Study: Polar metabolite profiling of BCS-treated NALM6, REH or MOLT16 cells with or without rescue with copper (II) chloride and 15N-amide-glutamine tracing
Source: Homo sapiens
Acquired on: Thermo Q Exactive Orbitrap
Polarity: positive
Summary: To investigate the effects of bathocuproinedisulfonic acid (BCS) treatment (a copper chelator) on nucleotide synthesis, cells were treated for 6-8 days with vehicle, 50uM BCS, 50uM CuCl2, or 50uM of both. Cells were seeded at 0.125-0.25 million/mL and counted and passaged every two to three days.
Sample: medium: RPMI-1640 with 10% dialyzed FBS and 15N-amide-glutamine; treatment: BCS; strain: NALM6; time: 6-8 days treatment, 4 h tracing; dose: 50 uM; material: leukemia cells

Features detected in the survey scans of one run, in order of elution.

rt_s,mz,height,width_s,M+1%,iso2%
434,190.084,1.1e5,12,-,-
434,784.953,1.1e5,12,-,-
434,186.040,1.1e5,13,-,-
434,347.106,6.7e4,25,-,-
434,429.999,6.6e4,6,-,-
434,283.078,5.8e4,12,-,-
434,368.007,5.8e4,10,-,-
434,83.085,5.6e4,72,-,-
436,289.102,2.4e5,18,-,-
436,227.066,1.9e5,15,-,-
436,109.040,1.8e5,16,-,-
436,361.123,1.6e5,15,-,-
436,776.961,1.3e5,10,-,-
436,387.101,1.1e5,13,-,-
436,233.065,1.1e5,19,-,-
436,371.052,1.0e5,10,-,-
436,277.054,9.3e4,13,-,-
436,116.103,9.0e4,16,-,-
436,168.069,8.3e4,53,-,-
436,363.138,7.5e4,18,-,-
436,241.081,7.2e4,10,-,-
436,166.061,7.2e4,10,-,-
436,145.134,6.7e4,66,-,-
436,151.050,5.5e4,12,-,-
437,116.066,6.1e5,12,-,-
437,116.075,5.7e5,21,-,-
437,244.081,3.7e5,15,-,-
437,116.065,2.2e5,12,-,-
437,154.050,2.0e5,71,-,-
437,187.108,1.8e5,13,-,-
437,241.117,1.4e5,24,-,-
437,199.072,1.4e5,15,-,-
437,297.068,1.3e5,13,-,-
437,116.064,1.3e5,19,-,-
437,236.998,1.1e5,15,-,-
437,432.148,1.0e5,10,-,-
437,243.097,9.9e4,22,-,-
437,559.996,9.9e4,10,-,-
437,203.075,7.4e4,35,-,-
437,205.191,7.4e4,77,-,-
437,239.066,6.3e4,13,-,-
437,454.054,5.8e4,9,-,-
437,330.080,5.7e4,12,-,-
437,348.993,5.5e4,13,-,-
439,117.068,3.7e5,18,-,-
439,367.003,3.5e5,15,-,-
439,303.081,3.0e5,13,-,-
439,258.060,2.5e5,13,-,-
439,88.112,1.9e5,18,-,-
439,317.085,1.2e5,13,-,-
439,217.118,1.2e5,18,-,-
439,121.040,1.2e5,12,-,-
439,433.107,1.0e5,12,-,-
439,158.093,1.0e5,24,-,-
439,325.062,8.6e4,9,-,-
439,176.038,7.9e4,10,-,-
439,100.076,6.5e4,98,-,-
439,415.096,6.4e4,7,-,-
440,328.062,3.0e5,12,-,-
440,190.108,2.4e5,22,-,-
440,421.144,2.1e5,10,-,-
440,434.127,1.7e5,12,-,-
440,425.139,1.5e5,10,-,-
440,307.112,1.1e5,19,-,-
440,373.122,1.1e5,9,-,-
440,288.069,7.7e4,13,-,-
440,636.037,7.7e4,7,-,-
440,778.510,7.4e4,22,-,-
440,331.062,6.7e4,7,-,-
440,205.082,5.9e4,7,-,-
440,388.086,5.8e4,22,-,-
442,538.005,4.6e5,12,28,13
442,121.081,4.1e5,19,-,-
442,272.075,3.7e5,19,-,-
442,241.154,3.4e5,24,14,-
442,289.054,2.3e5,16,-,-
442,278.099,2.1e5,13,-,-
442,242.065,1.6e5,25,-,-
442,320.077,1.5e5,16,-,-
442,359.252,1.0e5,18,-,-
442,121.087,9.9e4,21,-,-
442,602.995,8.9e4,10,-,-
442,244.093,8.6e4,12,-,-
442,542.960,8.1e4,9,-,-
442,176.092,8.1e4,30,-,-
442,336.091,7.6e4,19,-,-
442,326.106,7.0e4,16,-,-
442,181.061,5.9e4,13,-,-
442,317.096,5.6e4,13,-,-
442,378.101,5.6e4,9,-,-
443,173.056,6.3e5,21,-,-
443,184.061,3.4e5,38,-,-
443,318.080,2.5e5,15,-,-
443,316.064,1.2e5,19,-,-
443,137.035,1.1e5,10,-,-
443,438.123,9.4e4,18,-,-
443,286.053,8.2e4,18,-,-
443,258.079,7.7e4,15,-,-
443,391.097,7.3e4,12,-,-
443,121.028,5.6e4,28,-,-
445,194.102,2.6e5,15,-,-
445,341.046,1.9e5,13,-,-
445,347.095,9.3e4,27,-,-
445,232.092,8.7e4,22,-,-
445,293.086,7.2e4,21,-,-
445,261.107,6.8e4,38,-,-
445,242.175,6.2e4,120,-,-
445,142.086,6.1e4,100,-,-
446,384.151,5.6e5,13,10,-
446,322.075,5.6e5,30,15,-
446,319.063,4.2e5,30,21,-
446,140.082,3.4e5,9,-,-
446,137.082,2.8e5,10,-,-
446,112.087,2.4e5,13,-,-
446,151.098,2.0e5,9,-,-
446,136.087,1.9e5,13,-,-
446,110.071,1.9e5,13,-,-
446,154.098,1.7e5,9,-,-
446,221.113,1.5e5,21,-,-
446,179.093,1.3e5,15,-,-
446,163.098,1.3e5,7,-,-
446,147.092,1.3e5,93,-,-
446,485.070,1.2e5,12,-,-
446,410.071,1.2e5,7,-,-
446,344.057,9.8e4,40,-,-
446,134.071,9.7e4,12,-,-
446,149.082,9.6e4,22,-,-
446,115.087,9.5e4,15,-,-
446,127.087,8.8e4,25,-,-
446,73.076,8.4e4,16,-,-
446,632.967,7.8e4,22,-,-
446,297.133,6.7e4,177,-,-
446,506.256,6.0e4,9,-,-
448,147.044,4.8e5,6,-,-
448,174.998,1.8e5,13,-,-
448,202.180,7.6e4,64,-,-
448,211.169,6.8e4,9,-,-
448,221.085,6.3e4,30,-,-
448,214.180,5.8e4,52,-,-
449,786.158,2.4e5,12,-,-
449,228.050,2.3e5,16,-,-
449,103.087,1.6e5,10,-,-
449,149.044,1.4e5,18,-,-
449,189.123,9.1e4,13,-,-
450,463.088,1.2e5,12,-,-
450,380.153,7.6e4,21,-,-
450,358.366,6.2e4,53,-,-
450,191.112,5.9e4,7,-,-
452,308.132,4.9e5,22,16,-
452,321.127,3.5e5,25,-,-
452,367.048,3.0e5,28,-,-
452,256.092,2.4e5,24,-,-
452,229.154,2.2e5,18,-,-
452,173.045,1.8e5,22,-,-
452,113.035,1.7e5,15,-,-
452,499.067,1.5e5,19,-,-
452,421.036,1.2e5,10,-,-
452,167.034,1.1e5,37,-,-
452,271.061,9.6e4,19,-,-
452,349.037,9.1e4,24,-,-
452,547.128,9.1e4,12,-,-
452,85.028,8.8e4,76,-,-
452,221.065,8.3e4,15,-,-
452,87.044,8.3e4,22,-,-
452,178.159,7.0e4,67,-,-
452,290.268,6.0e4,61,-,-
453,147.044,6.3e5,10,9,-
453,119.049,6.0e5,15,-,-
453,209.044,3.5e5,33,-,-
453,289.071,3.2e5,25,-,-
453,173.082,2.6e5,13,-,-
453,169.061,2.4e5,16,-,-
453,141.018,2.3e5,21,-,-
453,183.029,2.1e5,21,-,-
453,381.043,2.0e5,13,-,-
453,143.034,1.9e5,30,-,-
453,155.034,1.9e5,21,-,-
453,390.119,1.6e5,28,-,-
453,555.110,1.6e5,15,-,-
453,129.092,1.3e5,15,-,-
453,194.113,1.2e5,12,-,-
453,453.173,1.2e5,12,-,-
453,150.076,1.2e5,25,-,-
453,185.045,1.1e5,25,-,-
453,281.139,8.8e4,65,-,-
453,179.034,8.1e4,19,-,-
453,204.070,8.0e4,18,-,-
453,71.013,6.4e4,16,-,-
453,96.044,6.2e4,74,-,-
455,197.045,4.4e5,25,-,-
455,144.096,2.6e5,15,-,-
455,301.030,2.1e5,24,-,-
455,389.030,1.9e5,24,-,-
455,279.070,1.8e5,27,-,-
455,113.023,1.4e5,31,-,-
455,703.007,1.0e5,22,-,-
455,91.054,1.0e5,21,-,-
455,125.023,6.4e4,13,-,-
455,384.294,6.4e4,149,-,-
455,157.134,6.1e4,131,-,-
455,199.060,5.7e4,13,-,-
455,203.055,5.6e4,18,-,-
456,399.144,1.5e5,18,-,-
456,377.086,1.4e5,12,-,-
456,399.068,1.1e5,12,-,-
456,326.083,1.0e5,21,-,-
456,366.138,9.3e4,28,-,-
456,137.060,8.5e4,10,-,-
456,386.167,7.2e4,18,-,-
456,318.117,7.1e4,24,-,-
456,163.039,6.9e4,22,-,-
458,153.066,2.9e5,16,-,-
458,389.117,1.2e5,28,-,-
458,215.175,7.6e4,15,-,-
458,188.075,6.3e4,16,-,-
458,170.081,5.8e4,12,-,-
459,130.123,9.8e4,41,-,-
459,366.051,8.9e4,28,-,-
459,352.319,7.0e4,49,-,-
459,256.175,6.4e4,9,-,-
461,201.051,3.0e5,21,-,-
461,302.085,1.7e5,30,-,-
461,208.103,6.1e4,13,-,-
461,300.200,5.6e4,24,-,-
462,301.052,1.3e5,28,-,-
462,126.055,1.3e5,80,-,-
462,170.045,8.9e4,28,-,-
462,302.242,8.5e4,39,-,-
462,228.058,7.0e4,18,-,-
462,198.149,6.9e4,67,-,-
462,263.094,6.1e4,9,-,-
464,85.076,5.3e5,6,-,-
464,404.128,3.2e5,30,20,-
464,286.054,2.7e5,16,-,-
464,275.074,1.2e5,37,-,-
464,170.118,1.0e5,80,-,-
464,148.097,8.6e4,13,-,-
464,198.076,7.3e4,18,-,-
464,461.206,6.5e4,19,-,-
464,328.107,6.2e4,25,-,-
465,284.068,1.8e5,12,26,-
465,138.091,8.8e4,84,-,-
465,165.114,8.4e4,10,-,-
465,270.119,8.2e4,22,-,-
465,142.123,7.8e4,159,-,-
465,392.134,6.9e4,9,-,-
465,435.206,6.6e4,13,-,-
465,295.210,6.3e4,16,-,-
467,252.008,7.5e4,45,-,-
468,318.078,4.6e5,19,10,-
468,261.059,2.6e5,46,-,-
468,150.128,1.3e5,71,-,-
468,406.122,1.2e5,24,-,-
468,171.040,1.1e5,68,-,-
468,426.123,8.9e4,37,-,-
468,299.086,8.2e4,30,-,-
468,430.090,7.7e4,30,-,-
470,162.040,4.1e5,42,-,-
470,125.090,2.1e5,12,-,-
470,391.136,1.3e5,13,-,-
470,117.018,6.8e4,43,-,-
470,334.052,5.6e4,10,-,-
470,146.118,5.5e4,15,-,-
471,209.049,1.6e5,37,-,-
471,317.096,1.4e5,34,-,-
471,257.026,1.1e5,19,-,-
473,89.035,2.4e5,21,-,-
473,262.091,2.3e5,83,-,-
473,319.112,1.1e5,21,-,-
473,130.159,1.0e5,73,-,-
474,289.054,3.3e5,31,-,-
474,144.066,3.1e5,49,-,-
474,126.103,2.8e5,12,-,-
474,153.114,1.9e5,12,-,-
474,122.072,1.7e5,7,-,-
474,128.118,1.5e5,12,-,-
474,138.103,8.8e4,41,-,-
474,179.093,6.2e4,22,-,-
474,226.075,5.5e4,21,-,-
476,290.086,2.0e5,30,-,-
476,329.046,1.9e5,25,-,-
476,379.085,1.2e5,18,-,-
476,380.117,6.6e4,24,-,-
476,231.061,6.0e4,27,-,-
477,274.102,6.5e5,18,10,-
477,341.144,5.1e5,12,14,-
477,252.107,2.0e5,56,-,-
477,380.146,9.4e4,7,-,-
477,401.067,5.8e4,21,-,-
479,229.081,5.9e5,15,11,-
479,236.014,5.2e5,31,-,-
479,123.100,9.1e4,73,-,-
479,259.092,8.2e4,56,-,-
479,308.096,8.0e4,68,-,-
479,311.107,5.5e4,15,-,-
480,359.107,3.5e5,18,15,-
480,173.092,2.8e5,22,-,-
480,237.107,9.8e4,30,-,-
480,222.061,5.7e4,19,-,-
482,327.102,2.6e5,31,-,-
482,385.127,1.7e5,15,-,-
482,146.081,1.1e5,21,-,-
482,198.089,9.6e4,12,-,-
482,251.987,8.3e4,34,-,-
482,90.091,7.2e4,52,-,-
482,371.091,6.3e4,27,-,-
483,246.000,3.7e5,34,-,-
483,205.082,1.5e5,18,-,-
483,347.106,1.3e5,27,-,-
483,194.118,1.1e5,190,-,-
483,352.086,5.9e4,10,-,-
485,261.107,1.6e5,15,-,-
485,296.071,1.5e5,28,-,-
485,370.072,1.4e5,16,-,-
485,328.021,1.1e5,30,-,-
485,188.056,1.0e5,83,-,-
485,330.080,8.6e4,22,-,-
485,282.057,8.1e4,27,-,-
485,224.076,7.6e4,12,-,-
486,232.081,3.5e5,62,-,-
486,112.039,2.3e5,46,-,-
486,329.060,1.4e5,10,-,-
486,304.112,8.5e4,37,-,-
486,351.041,7.1e4,7,-,-
488,348.091,2.8e5,22,-,-
488,247.128,2.6e5,13,-,-
488,245.076,2.4e5,30,-,-
488,74.024,1.0e5,12,-,-
488,244.128,7.1e4,15,-,-
488,164.143,6.4e4,71,-,-
488,271.092,5.9e4,7,-,-
489,149.027,6.2e5,12,-,-
489,245.125,8.9e4,15,-,-
489,154.044,8.7e4,12,-,-
491,810.128,2.4e5,12,23,-
491,164.067,2.0e5,64,-,-
492,256.044,6.4e5,18,-,-
492,230.065,4.5e5,16,-,-
492,307.038,2.6e5,10,-,-
492,154.990,2.0e5,46,-,-
492,384.091,1.7e5,15,-,-
492,229.062,1.3e5,6,-,-
492,186.053,1.3e5,13,-,-
492,278.026,1.3e5,15,-,-
492,328.112,1.0e5,9,-,-
492,264.107,8.6e4,40,-,-
492,281.042,8.5e4,6,-,-
492,139.018,8.2e4,50,-,-
492,270.058,6.9e4,22,-,-
492,288.083,6.8e4,7,-,-
492,422.030,6.4e4,7,-,-
492,261.079,6.1e4,31,-,-
492,403.096,6.0e4,18,-,-
494,204.086,5.4e5,15,-,-
494,204.064,3.1e5,12,-,-
494,243.047,2.8e5,16,-,-
494,354.082,2.4e5,21,-,-
494,375.081,2.4e5,10,-,-
494,203.075,2.3e5,15,-,-
494,192.040,1.2e5,21,-,-
494,185.064,1.2e5,12,-,-
494,181.060,1.2e5,19,-,-
494,280.114,1.1e5,27,-,-
494,288.118,9.7e4,27,-,-
495,359.038,2.0e5,21,-,-
495,109.040,1.8e5,10,-,-
495,209.003,1.3e5,22,-,-
495,228.232,9.4e4,47,-,-
495,73.076,8.4e4,12,-,-
497,247.092,6.1e5,15,-,-
497,235.092,5.7e5,15,-,-
497,390.112,5.6e5,18,-,-
497,123.055,5.2e5,15,-,-
497,248.076,4.0e5,56,-,-
497,149.035,3.3e5,12,-,-
497,216.050,2.2e5,16,-,-
497,344.089,1.7e5,9,-,-
497,227.102,1.5e5,25,-,-
497,221.065,1.1e5,12,-,-
497,295.112,7.7e4,27,-,-
497,140.071,7.5e4,12,-,-
497,151.050,7.4e4,9,-,-
497,224.113,7.0e4,9,-,-
497,301.101,6.5e4,22,-,-
497,215.055,6.4e4,18,-,-
498,260.075,6.0e5,30,-,-
498,160.061,5.5e5,15,-,-
498,294.081,4.3e5,61,-,-
498,392.107,3.5e5,18,20,-
498,276.070,3.0e5,43,-,-
498,347.087,2.4e5,10,-,-
498,112.087,2.3e5,6,-,-
498,168.077,2.0e5,15,-,-
498,103.087,1.9e5,9,-,-
498,172.061,1.6e5,81,-,-
498,98.984,1.5e5,10,-,-
498,186.076,1.5e5,21,-,-
498,300.993,1.4e5,12,-,-
498,262.102,1.2e5,18,-,-
498,236.150,9.9e4,16,-,-
